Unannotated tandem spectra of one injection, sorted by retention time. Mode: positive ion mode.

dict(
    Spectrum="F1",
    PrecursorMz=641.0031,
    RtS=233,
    mz=[602.0346,601.9911,603.0320,373.9669,500.0337,582.0334,509.9113,540.0974,622.0667,436.5128,612.1312,245.1198,620.9850,193.0480,333.9528,420.9322,457.6534,451.2056,407.0919,583.0281,634.0517,294.0756],
    y=[100,33,23,17,15,15,14,14,14,13,12,12,12,11,11,11,11,10,10,10,10,10]
)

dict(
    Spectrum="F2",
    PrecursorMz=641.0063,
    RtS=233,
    mz=[602.0299,155.1041,581.9944,159.1117,243.1340,133.0671,601.9480,425.0121,199.1336,521.9832,158.1119,416.0315,252.8430,341.1862,638.3766,152.9833,252.1546,540.0189,310.1808,261.1446,525.9225,427.4819],
    y=[100,21,18,13,13,12,12,11,11,10,10,10,10,10,10,10,9,9,9,9,9,8]
)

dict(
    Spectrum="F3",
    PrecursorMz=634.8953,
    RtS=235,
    mz=[133.0858,155.1044,177.1122,502.0414,124.0852,595.3125,158.9530,221.1206,249.9211,485.2219,543.2192,322.1200,219.0713,269.9891,221.1405,309.0912,463.2677,483.2715,527.2440,622.0137,236.0889,448.1150],
    y=[100,39,32,23,21,18,16,16,14,14,14,13,13,13,12,12,12,12,11,11,11,10]
)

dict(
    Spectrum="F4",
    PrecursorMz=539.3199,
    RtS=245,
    mz=[133.0819,177.1109,196.0798,176.9265,354.2546,234.1319,320.1434,225.1031,507.1025,521.2055,144.0734,322.1237,210.1098,284.8981,316.9447,221.1347,203.0929,161.1034,206.0383,122.0648,117.0867,118.1000],
    y=[100,37,15,15,15,14,13,13,13,13,13,13,12,12,12,12,12,11,11,10,10,10]
)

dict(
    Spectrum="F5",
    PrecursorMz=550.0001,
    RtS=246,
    mz=[133.0832,177.1117,131.0667,124.0748,126.0383,221.1472,175.0783,331.1934,178.1150,179.1028,181.0521,327.1180,174.0731,223.1217,307.9748,269.1522,177.0878,354.2308,306.9272,428.2007,214.9413,355.2415],
    y=[100,56,29,28,25,24,23,19,18,16,16,16,16,14,14,14,13,13,13,13,13,12]
)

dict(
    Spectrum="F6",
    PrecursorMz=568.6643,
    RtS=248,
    mz=[177.1042,133.0785,131.0683,144.0972,273.1244,146.0844,124.0699,113.0558,442.9583,250.8037,349.0363,419.6655,163.0301,117.0848,392.8750,135.0905,409.2321,281.0396,261.8971,287.1631,301.0473,115.0790],
    y=[100,38,23,20,18,17,16,15,15,14,14,14,14,14,14,13,13,13,13,13,12,12]
)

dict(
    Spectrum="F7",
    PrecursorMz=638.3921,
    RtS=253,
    mz=[177.1134,602.0208,133.0870,603.0443,159.0948,175.1080,476.2815,124.0303,592.2667,537.0798,622.0148,146.1032,188.1069,221.1490,442.2787,134.0633,123.0069,419.2252,239.1605,582.0292,161.1257,523.1925],
    y=[100,70,41,32,20,19,18,16,16,16,16,15,15,14,14,14,14,13,13,13,13,12]
)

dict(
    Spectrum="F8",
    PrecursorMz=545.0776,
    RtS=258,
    mz=[177.1097,133.0962,221.1370,210.1113,144.0799,102.0663,451.1774,124.0834,166.0968,155.0930,219.1129,178.1019,232.1275,159.0869,409.0067,267.2475,271.0819,177.1374,303.1388,419.2251,463.2404,436.9141],
    y=[100,41,33,33,33,31,30,29,25,20,20,20,20,19,17,17,16,14,14,14,14,13]
)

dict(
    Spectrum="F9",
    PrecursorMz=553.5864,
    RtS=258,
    mz=[177.1118,133.0823,107.0689,231.0895,124.0756,137.1000,131.0650,493.2676,248.1012,435.2468,200.0153,144.0692,199.1276,227.1114,332.9671,374.1599,134.0824,232.1379,525.3133,265.1830,355.7878,221.1593],
    y=[100,39,27,26,25,21,20,20,19,19,19,18,18,17,17,16,16,16,16,15,15,14]
)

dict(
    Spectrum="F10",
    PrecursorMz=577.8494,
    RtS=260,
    mz=[133.0861,177.1067,146.0897,221.1402,330.2037,155.1091,175.0999,175.1148,192.0253,124.0911,169.0223,206.0981,130.0492,149.1060,139.0481,265.1546,188.1075,489.2683,184.0770,481.2660,283.1797,203.1430],
    y=[100,64,46,23,18,16,16,15,15,14,14,14,14,13,13,12,12,12,12,11,11,11]
)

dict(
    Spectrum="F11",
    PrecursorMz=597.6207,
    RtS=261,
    mz=[133.0881,177.1083,124.0790,144.0779,201.1042,159.1037,166.0895,221.1436,131.0636,254.1558,295.1372,168.1111,237.0673,146.0903,349.1514,102.0624,581.8109,213.1240,469.2601,504.7173,586.2451,477.2619],
    y=[100,31,26,23,21,17,16,15,14,13,13,12,12,11,11,11,10,10,10,10,9,9]
)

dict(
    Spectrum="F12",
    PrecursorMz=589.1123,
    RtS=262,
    mz=[133.0830,177.1112,586.0598,559.0129,133.0619,199.1217,558.0153,168.1110,298.1744,131.0679,569.3230,572.7275,213.1189,505.2908,535.0157,179.1110,381.6866,289.1642,188.0741,214.0456,305.1076,407.0523],
    y=[100,54,21,19,18,17,17,16,16,14,14,14,14,14,14,14,14,13,13,13,13,12]
)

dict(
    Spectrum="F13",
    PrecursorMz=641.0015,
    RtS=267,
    mz=[602.0091,124.0766,289.0702,240.1112,107.9293,193.1068,342.8845,303.0598,166.0914,386.1882,435.0852,252.0385,637.9706,243.1451,280.0749,355.2535,603.0399,390.1609,218.0942,117.0932,131.0632,569.3144],
    y=[100,30,21,21,20,19,19,19,19,18,18,17,16,15,15,15,15,15,15,14,14,14]
)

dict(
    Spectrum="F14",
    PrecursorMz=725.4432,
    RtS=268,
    mz=[133.0863,177.1074,221.1419,199.1227,146.0970,188.1015,166.0834,265.1660,175.0926,254.1444,124.0832,134.0902,353.2298,161.1056,117.0945,131.0688,371.2362,397.2201,179.1184,255.1018,164.1029,223.1521],
    y=[100,70,28,27,24,22,17,17,14,13,12,12,11,11,11,10,10,10,10,10,9,9]
)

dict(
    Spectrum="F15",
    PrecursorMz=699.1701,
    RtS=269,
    mz=[177.1091,133.0866,155.0901,102.0700,146.0863,166.0891,124.0804,221.1282,175.0960,131.0696,143.0574,328.6792,188.0837,441.2611,168.1114,219.1373,324.1186,524.3016,218.0936,595.2840,243.1554,326.9143],
    y=[100,93,35,31,29,28,27,22,21,20,19,17,17,17,15,15,15,15,14,13,13,13]
)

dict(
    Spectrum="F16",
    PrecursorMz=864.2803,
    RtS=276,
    mz=[133.0840,177.1115,124.0798,265.1657,309.1985,219.1183,223.1516,175.0678,153.0798,134.0863,117.1003,221.1442,488.3912,166.0781,734.4198,102.0658,459.2828,175.1065,199.1072,330.0809,261.1468,236.0703],
    y=[100,91,49,34,31,27,26,21,20,20,19,18,18,18,18,17,17,17,17,17,16,16]
)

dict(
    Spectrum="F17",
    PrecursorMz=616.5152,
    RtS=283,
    mz=[133.0831,177.1087,124.0885,175.0820,144.0711,102.0642,199.1060,541.2037,552.0214,188.0965,388.2122,585.2705,572.0447,111.0689,462.8079,221.1538,117.0873,350.1770,305.1622,131.0677,481.2516,175.1135],
    y=[100,62,25,22,17,17,14,14,13,13,13,12,12,12,11,11,11,11,10,10,10,10]
)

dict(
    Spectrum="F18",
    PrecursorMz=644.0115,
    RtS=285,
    mz=[644.0138,602.0132,391.1974,562.0053,136.9509,133.0851,104.1090,124.0765,185.9404,465.7500,496.1053,434.0933,626.5923,177.1311,549.2818,604.0269,539.9902,131.0687,178.1104,503.0450,313.1998,170.9579],
    y=[100,64,27,23,22,21,20,20,20,20,19,18,15,15,15,14,14,13,13,13,13,12]
)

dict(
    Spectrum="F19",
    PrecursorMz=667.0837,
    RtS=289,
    mz=[622.0403,623.0433,540.0106],
    y=[100,12,11]
)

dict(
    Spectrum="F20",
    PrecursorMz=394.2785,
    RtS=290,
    mz=[232.1681,133.0630,150.0887,233.1499,234.1623,100.1131,303.9925,151.0647,161.0989,137.1295,151.1398,188.0020,218.0499,371.8564,286.9169,301.2620,272.9092,353.9629,329.9754,356.1617,331.2212,354.9153],
    y=[100,33,24,16,14,12,10,10,9,8,8,8,7,7,6,6,6,6,6,5,4,4]
)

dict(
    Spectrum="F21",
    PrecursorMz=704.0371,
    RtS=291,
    mz=[644.0171,121.0549,309.1980,260.0814,259.0523,552.0832,330.7881,638.0054,639.2206,625.9266,483.3083,486.2330,582.9255,640.3228,312.9207,377.2641,696.9612,192.1252,395.2309,604.1229,293.8688,598.9539],
    y=[100,22,18,16,16,14,13,13,13,13,13,12,12,12,12,11,11,10,10,10,10,10]
)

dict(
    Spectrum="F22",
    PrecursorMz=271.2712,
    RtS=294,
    mz=[240.2342,241.2365,183.1720,254.2431,108.0566,105.0738,161.0271,106.0916,109.1050,95.0821,128.0540,242.2482,145.0618,133.0500,129.0680,255.2489,269.1794,168.9886],
    y=[100,22,19,11,9,9,8,7,7,7,6,6,6,6,5,5,5,4]
)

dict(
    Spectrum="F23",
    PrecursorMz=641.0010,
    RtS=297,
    mz=[602.0062,641.0040,133.0846,549.0823,204.8975,601.9464,479.1956,433.0708,133.0366,534.7636,188.0963,624.0181,373.9820,341.0993,442.7573,540.1960,558.9689,319.9639,443.1090,601.2465,443.9544,396.1975],
    y=[100,60,52,48,46,45,44,43,43,39,38,35,33,33,33,33,33,31,31,30,30,29]
)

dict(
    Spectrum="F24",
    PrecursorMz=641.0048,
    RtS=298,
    mz=[602.0246,409.1538,133.0875,199.1213,278.0887,594.0267,261.1065,177.1144,641.0054,365.9804,411.0648,287.1222,132.0530,361.2222,579.2532,120.9427,162.9265,352.8788,217.1010,333.9440,474.3894,411.1727],
    y=[100,29,24,22,22,22,21,21,21,20,20,19,18,18,18,17,16,16,16,15,15,14]
)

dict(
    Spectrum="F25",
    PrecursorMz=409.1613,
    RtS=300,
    mz=[133.0604,105.0690,103.0545,324.2233,336.6752,181.0271,203.0260,147.0807,135.0782,160.0937,185.1287,237.0676,308.0110,308.1822,209.0876,163.1144,289.1074,359.2448,336.1772,341.2400,201.9879,243.0484],
    y=[100,84,77,56,49,49,47,43,41,40,39,38,38,38,38,37,37,37,32,32,29,28]
)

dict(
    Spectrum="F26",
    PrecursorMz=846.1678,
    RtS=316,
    mz=[644.0026,225.1479,645.0294,648.1360,660.7985,450.1624,644.9744,536.2154,145.0522,185.0733,762.9464,279.1264,396.2749,237.1425,226.1419,596.9530,363.1101,637.0407,512.7422,373.0259,412.9956,588.1743],
    y=[100,37,16,15,14,10,10,10,10,10,9,9,9,8,8,8,7,7,7,7,7,7]
)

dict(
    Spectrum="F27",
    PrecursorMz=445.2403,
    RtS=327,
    mz=[173.0766,155.0663,279.1295,105.9061,134.9254,95.0892,101.0618,303.2317,129.0553,184.0829,213.7900,257.1982,293.2603,207.0591,211.1551,262.0770,175.1477,287.2376,138.0545,111.0406,175.0797,217.1070],
    y=[100,41,21,20,19,18,16,16,15,14,14,13,13,12,12,9,9,9,9,9,9,9]
)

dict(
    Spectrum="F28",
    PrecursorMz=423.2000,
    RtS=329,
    mz=[171.0818,157.1011,159.0023,140.9863,349.2025,321.9151,369.2365,266.0980,343.1495,359.2403,254.9600,229.1181,371.1016,133.0951,309.1901,211.1156,173.0887,333.1325],
    y=[100,73,62,58,55,52,51,50,50,50,47,41,41,40,40,38,32,29]
)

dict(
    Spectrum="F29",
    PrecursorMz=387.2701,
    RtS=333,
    mz=[387.2668,173.1033,325.1678,310.2723,215.1077,350.2595,277.1643,185.1445,245.1310,331.2347,377.0982,239.2117,137.0602,171.0961,191.1172,332.8094,371.2279],
    y=[100,18,13,12,12,12,12,11,11,11,11,11,10,10,8,8,8]
)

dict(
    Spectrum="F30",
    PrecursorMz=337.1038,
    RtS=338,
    mz=[105.0309,149.0597,224.1348,109.0993,327.0359,180.0032,133.0608,187.1558,151.0812,256.2630,106.0319,179.0046,226.8596,150.0551,199.0207,272.9320,250.0530,160.9872,128.0643,215.0191,197.0063,235.1393],
    y=[100,65,52,45,43,42,40,37,37,37,34,33,32,31,30,30,30,29,24,24,22,21]
)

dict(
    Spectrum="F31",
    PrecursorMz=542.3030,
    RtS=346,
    mz=[146.9751,337.2756,483.2472,338.2790,123.1127,163.1447,96.0799,131.0817,359.2558,107.0759,175.0332,439.2343,220.2036,251.0878,155.0692,383.1110,486.2485,484.1805,264.2371,439.2660,466.1975,207.9978],
    y=[100,98,68,45,24,24,16,16,14,13,12,11,11,11,10,10,10,10,9,9,9,9]
)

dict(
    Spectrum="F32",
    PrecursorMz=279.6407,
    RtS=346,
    mz=[184.0693,181.0253,240.0957,133.1062,263.1687,133.0253,218.1674,216.9738,185.0388,227.1153,162.9427,198.9737,136.9350,147.0385,166.8546,180.9619,213.9276,232.8807,181.0842,171.0385,196.8587],
    y=[100,46,37,30,27,27,24,23,23,22,21,21,20,20,19,18,17,16,14,13,11]
)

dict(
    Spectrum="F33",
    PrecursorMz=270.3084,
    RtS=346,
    mz=[270.3118,158.1885,151.0666,159.1936,184.0147,163.0994,248.8304,168.9766],
    y=[100,40,4,4,4,3,3,2]
)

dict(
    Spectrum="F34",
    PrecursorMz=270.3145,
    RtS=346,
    mz=[270.3119,158.1871,131.0543,156.1826,155.9806,157.9868,144.1322,253.1873,159.1788,238.0599,181.1552],
    y=[100,27,4,4,4,3,3,3,2,2,2]
)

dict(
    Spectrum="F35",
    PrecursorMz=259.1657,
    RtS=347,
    mz=[117.0669,131.0829,143.0795,109.0950,157.0945,155.0879,110.1016,185.1311,159.0842,259.1658,181.0953,168.0929,167.0656,197.1360,160.0702,116.0567,195.1271,213.1490,108.0560,141.0793,132.0900,212.1375],
    y=[100,75,45,26,23,22,21,21,20,20,20,18,18,18,17,16,16,16,16,16,15,14]
)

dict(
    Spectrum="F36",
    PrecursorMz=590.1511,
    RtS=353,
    mz=[296.0617,184.0716,320.1928,279.7157,169.0423,244.1300,289.1584,192.9548,135.0835,461.0526,299.1213,476.7112,280.1595,475.2077,314.0556,269.0946,239.1423,570.2167,350.8694,254.9777,280.0531,567.2826],
    y=[100,93,73,68,67,67,63,62,57,54,54,52,51,50,49,44,43,41,38,37,37,37]
)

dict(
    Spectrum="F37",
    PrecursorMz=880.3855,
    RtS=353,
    mz=[820.3559,821.3776,104.1353,640.3344,461.2613,820.4240,701.3434,607.0276,309.1359,383.2372,837.0215,246.0442,707.7319,131.9731,302.1989,761.3527,202.0943,523.1322,295.2393,347.1660,543.3325,366.1330],
    y=[100,74,66,63,56,50,46,44,42,40,39,37,37,35,34,34,33,33,32,32,32,32]
)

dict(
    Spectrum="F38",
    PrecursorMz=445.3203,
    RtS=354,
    mz=[106.0616,123.1223,136.0917,341.2796,142.0713,359.2436,362.2641,362.1919,309.0556,185.1359,253.1090,131.0254,228.9146,233.0480,235.0855,301.1976,401.1884,208.1132,340.1758,252.1142,371.1621],
    y=[100,90,77,67,66,66,63,62,61,58,58,56,56,50,45,45,45,44,44,33,25]
)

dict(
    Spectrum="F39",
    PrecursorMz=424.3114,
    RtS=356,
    mz=[124.0303,203.1664,124.9781,123.9992,235.0049,283.2645,122.0216,165.0979,177.0507,349.2468,219.1555,385.2146,250.2295,252.1280,110.1038,126.0309,165.9950,379.2240,322.9078,313.2226,421.9150],
    y=[100,19,17,17,16,16,16,15,15,15,13,13,12,12,12,12,12,9,8,5,5]
)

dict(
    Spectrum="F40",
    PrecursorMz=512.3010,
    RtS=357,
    mz=[313.2738,102.0540,314.2784,371.7905,353.0179,104.0624,375.1611,153.1477,95.0972,301.1004,173.0169,239.2372,509.3352,360.2030,341.2854,125.0580,186.1366,316.2746,417.1539,445.7698,285.9540,340.2730],
    y=[100,82,22,19,16,15,15,15,14,13,13,12,12,12,11,11,10,10,10,9,9,9]
)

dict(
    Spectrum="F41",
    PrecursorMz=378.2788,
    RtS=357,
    mz=[135.0788,206.0144,340.2833,266.8705,107.0742,256.1167,280.1590,147.1216,147.1429,213.1542,149.0538,267.1281,292.2235,297.9664,224.9433,136.0801],
    y=[100,18,18,15,13,13,12,12,12,10,9,9,9,8,6,5]
)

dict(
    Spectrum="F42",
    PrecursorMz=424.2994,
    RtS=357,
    mz=[124.0321,265.2567,313.2229,131.0325,295.9962,349.1577,203.1464,347.0685,295.0739,359.2472,409.3551,170.8439,320.2139,162.9599,363.1188],
    y=[100,17,17,15,14,14,12,12,11,11,11,10,10,7,5]
)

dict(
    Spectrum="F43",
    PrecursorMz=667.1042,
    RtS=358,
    mz=[622.0220,622.0930,622.9865,623.0154,621.8776,623.2040,623.1055,540.0775,540.0251,539.9517,621.8156,456.0061,477.9484],
    y=[100,37,19,15,9,8,7,6,5,5,4,4,4]
)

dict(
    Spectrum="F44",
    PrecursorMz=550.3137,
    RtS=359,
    mz=[116.0688,337.2728,337.2492,338.2643,135.1041,378.3316,175.1409,493.9798,318.2614,444.9957,117.0717,157.0930,196.0428,422.2118,125.0018,253.1587,337.3364,107.0866,378.3024,489.2665,532.3034,536.2697],
    y=[100,59,42,11,11,11,11,10,10,8,8,8,8,8,7,7,7,7,7,7,7,7]
)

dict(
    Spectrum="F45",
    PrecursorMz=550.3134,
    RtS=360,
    mz=[116.0665,338.2758,337.2770,147.1191,95.0837,136.0133,268.1374,518.2993,459.2273,185.0986,495.2643,339.2961,153.1609,537.2964,188.9817,519.4507,532.3466,457.2047,379.3054,429.1965,207.1158,491.1115],
    y=[100,43,37,15,12,12,12,12,11,11,11,11,10,10,9,9,9,9,9,8,8,8]
)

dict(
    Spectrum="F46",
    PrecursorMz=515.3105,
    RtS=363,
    mz=[459.2387,104.1112,313.2621,459.1958,313.2863,460.2448,146.9776,478.3206,478.2868,240.0972,330.1340,415.2226,419.2501,221.2243,499.3337,146.9418,268.1519,329.0811,123.1172,313.3444,336.2221,283.1494],
    y=[100,35,20,19,16,16,16,16,12,11,10,9,9,9,9,8,8,8,8,8,8,7]
)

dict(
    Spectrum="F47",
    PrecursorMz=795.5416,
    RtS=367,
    mz=[631.1718,756.9760,95.0826,670.0435,354.2073,133.0880,296.9658,194.0077,687.9640,593.0430,788.5008,197.1552,376.3050,737.1124,175.0039,282.1236,290.8601,456.0212,499.2777,523.3665,673.1339,697.5307],
    y=[100,99,97,97,96,84,82,78,78,74,69,66,65,64,63,63,63,63,63,63,63,63]
)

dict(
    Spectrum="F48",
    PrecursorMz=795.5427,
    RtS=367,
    mz=[691.9968,201.1478,510.3235,173.1396,340.3011,431.0462,276.1276,414.2340,372.8790,328.9929,621.9880,731.9305,715.0353,791.2937,221.9952,447.1955,323.1310,371.0678,511.1763,241.1764,359.0067,410.1993],
    y=[100,96,95,78,73,72,69,69,68,65,65,64,61,61,60,58,57,57,57,54,52,50]
)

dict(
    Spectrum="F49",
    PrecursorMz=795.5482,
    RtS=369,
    mz=[795.5557,490.2539,731.9849,373.7682,440.8013,462.1955,674.0985,657.3950,253.1255,393.6637,253.1917,274.1029,351.2563,665.0140,745.9515,699.1210,401.2105,463.2212,672.9754,427.1992,639.9807,602.0551],
    y=[100,21,17,14,14,13,13,13,13,13,13,12,12,12,11,11,11,11,11,11,11,10]
)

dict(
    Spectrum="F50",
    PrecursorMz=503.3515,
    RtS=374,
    mz=[503.3575,126.9692,163.1117,342.2162,164.9198,216.0885,298.9857,187.1474,217.0142,417.0374,165.0696,229.1363,444.2770,289.1753,191.9699,275.0959,484.1935,399.1149,472.3063,199.0024,423.1006,249.0142],
    y=[100,18,13,13,12,12,11,11,10,10,10,10,10,9,9,8,8,8,8,7,6,6]
)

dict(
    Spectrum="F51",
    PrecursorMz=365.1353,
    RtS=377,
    mz=[243.1045,166.1059,243.0783,105.0248,213.0508,263.2130,315.1394,284.2773],
    y=[100,49,49,31,30,28,27,13]
)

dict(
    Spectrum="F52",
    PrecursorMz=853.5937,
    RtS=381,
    mz=[600.6792,391.1313,295.0644,301.1844,486.2699,157.1287,279.0755,461.3242,458.2102,506.5656,392.9213,233.1191,350.8465,492.2278,324.8897,481.9237,495.3533,175.1112,513.1890,543.1685,696.3686,304.7585],
    y=[100,89,87,85,83,82,78,77,68,66,64,62,62,58,53,52,50,49,49,48,48,47]
)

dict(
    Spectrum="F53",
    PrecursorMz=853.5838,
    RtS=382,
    mz=[853.5903,609.3237,288.2466,707.0635,603.0375,280.0142,196.9289,209.1311,393.1261,794.0883,133.1004,665.0787,492.1295,573.1396,302.9488,452.3288,187.1386,590.0303,612.9781,814.8744,343.0658,505.1939],
    y=[100,6,6,5,5,4,4,4,4,4,4,4,4,4,4,4,4,3,3,3,3,3]
)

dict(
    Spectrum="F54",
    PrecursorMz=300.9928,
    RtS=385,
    mz=[165.9728,299.3388,166.9794,268.0013,295.2151,298.3352,167.9724,158.1818,282.1384,281.1460,186.1409,299.3673,186.0746,155.0803,255.1747,217.0364,253.1902,239.0818,155.0988,201.1673,211.1477,246.1456],
    y=[100,24,23,19,19,17,17,16,15,15,14,13,12,12,12,11,11,11,10,10,9,9]
)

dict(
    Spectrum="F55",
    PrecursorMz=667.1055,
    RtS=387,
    mz=[622.0437,621.9423,623.0377,540.0474,540.0085,639.0490],
    y=[100,15,12,12,5,5]
)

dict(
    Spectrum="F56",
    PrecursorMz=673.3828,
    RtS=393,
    mz=[173.0785,155.0706,129.0540,255.1616,445.2436,211.1296,401.2296,217.1072,629.3613,101.0705,111.0395,346.2308,401.1942,256.1628,489.2235,483.3005,156.1159,317.1957,552.6609,203.1251,179.1497,197.0662],
    y=[100,71,60,46,33,25,21,21,16,13,13,13,12,11,11,11,11,11,10,10,10,10]
)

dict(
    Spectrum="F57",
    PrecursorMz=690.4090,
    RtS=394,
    mz=[173.0775,673.3719,401.2148,217.1036,211.1307,155.0711,674.3859,445.2249,255.1594,129.0515,111.0417,406.2403,574.2982,356.1570,345.1615,256.1560,147.0706,690.4175,511.2731,235.1166,195.0917,175.0688],
    y=[100,48,43,42,41,33,33,30,28,26,26,21,19,17,16,15,15,14,13,13,13,13]
)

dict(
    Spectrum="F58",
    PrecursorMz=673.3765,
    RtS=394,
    mz=[173.0779,155.0689,255.1584,401.2063,211.1280,111.0435,129.0526,217.1027,402.2149,673.3800,184.0725,445.2314,229.1257,339.1701,655.3079,483.2943,147.0343,221.0798,573.2986,630.3500,130.0622,377.0777],
    y=[100,43,42,39,34,33,33,27,26,23,20,20,18,15,14,13,12,12,12,12,12,12]
)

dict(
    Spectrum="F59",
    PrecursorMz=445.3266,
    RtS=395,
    mz=[414.3344,272.0591,442.3107,397.3162,396.3218,383.2141,404.1787,416.3311,147.1209,443.3163,382.2114,443.3396,212.1615,99.0823,136.1234,424.3141,354.3101,98.0500,207.1320,127.1366,95.0910,186.0759],
    y=[100,92,90,77,68,66,64,59,55,54,51,51,48,44,42,39,37,37,36,35,34,34]
)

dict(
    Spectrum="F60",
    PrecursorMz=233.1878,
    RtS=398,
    mz=[217.1612,119.0844,133.0636,201.1160,218.1623,161.0959,203.1323,173.1361,143.0829,106.0744,175.1254,135.0932,219.1761,158.0974,169.0997,156.0865,187.1071,177.0916,227.0955,133.0904,217.1993,189.1318],
    y=[100,20,18,18,15,14,13,11,10,9,9,8,7,7,7,7,6,6,6,5,5,5]
)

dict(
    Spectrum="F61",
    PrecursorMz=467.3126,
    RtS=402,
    mz=[467.3090,339.1553,153.0607,153.1047,394.1963,375.1830,109.1011,141.0729,385.1899,465.2112,381.2695,439.1175,198.0961,347.1525,393.2217,346.1340,401.1254,403.1744,331.1359,260.1280,281.2124,429.0778],
    y=[100,13,9,9,7,7,7,6,5,5,5,5,5,5,5,5,5,5,4,4,4,4]
)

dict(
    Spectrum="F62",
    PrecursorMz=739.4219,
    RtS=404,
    mz=[739.4116,283.2578,557.3276,447.1657,153.0848,572.0044,171.0886,701.4177,705.3015,736.3654,355.1113,566.9850,467.7645,737.3694,460.2559,475.2994,331.1875,241.0328,600.5106,716.9565,418.1189,469.2104],
    y=[100,27,24,18,16,16,16,16,16,15,14,14,13,13,13,12,12,12,12,11,10,10]
)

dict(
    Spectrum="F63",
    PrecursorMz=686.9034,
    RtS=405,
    mz=[354.9448,356.9319,355.9337,540.2689,625.3023,309.1681,183.1110,351.0434,337.2619,355.2888,535.1647,575.4850,540.0024,149.1274,244.9139,379.1920,586.2988,177.0658,345.1277,265.1546,658.1242,491.7339],
    y=[100,26,16,15,14,14,14,12,12,11,10,10,10,10,10,9,8,8,8,8,8,8]
)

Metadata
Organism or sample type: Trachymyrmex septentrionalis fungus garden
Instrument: maXis
Sample: extract: DCM:MeOH 2:1; method: C18 UHPLC, maXis Q-TOF ESI; material: fungus garden
Study: 20180213 NSF FGA metadata MassIVE
Accession: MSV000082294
